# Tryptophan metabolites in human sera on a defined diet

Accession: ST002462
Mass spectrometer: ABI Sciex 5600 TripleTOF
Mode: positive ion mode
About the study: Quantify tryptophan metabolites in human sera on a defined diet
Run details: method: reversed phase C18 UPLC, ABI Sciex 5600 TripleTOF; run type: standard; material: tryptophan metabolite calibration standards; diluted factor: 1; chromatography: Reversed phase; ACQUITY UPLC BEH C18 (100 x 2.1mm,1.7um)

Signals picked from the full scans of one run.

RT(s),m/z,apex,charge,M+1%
1145,115.086,5.7e1,-,-
1145,111.127,5.3e1,-,-
1145,136.089,3.5e1,-,-
1148,201.095,1.4e2,-,-
1148,251.210,1.3e2,-,-
1148,341.346,1.2e2,-,-
1148,91.021,1.2e2,-,-
1148,178.141,9.8e1,-,-
1148,243.911,9.3e1,-,-
1148,358.176,8.0e1,-,-
1148,109.075,7.0e1,-,-
1148,113.069,6.6e1,-,-
1148,65.969,6.2e1,-,-
1150,69.999,1.4e2,-,-
1150,355.155,9.4e1,-,-
1150,153.107,9.3e1,-,-
1150,167.055,8.2e1,-,-
1150,141.084,6.2e1,-,-
1150,130.100,5.7e1,-,-
1150,87.944,5.6e1,-,-
1150,120.091,5.0e1,-,-
1150,55.984,3.7e1,-,-
1152,184.907,2.2e2,-,-
1152,117.970,2.2e2,-,-
1152,235.197,2.1e2,-,-
1152,279.129,2.1e2,-,-
1152,241.281,2.0e2,-,-
1152,220.138,2.0e2,-,-
1152,145.970,2.0e2,-,-
1152,97.999,1.9e2,-,-
1152,226.208,1.7e2,-,-
1152,138.988,1.6e2,-,-
1152,141.009,1.6e2,-,-
1152,140.002,1.5e2,-,-
1152,101.973,1.4e2,-,-
1152,194.140,1.4e2,-,-
1152,157.099,1.4e2,-,-
1152,372.149,1.3e2,-,-
1152,82.020,1.2e2,-,-
1152,81.527,1.1e2,-,-
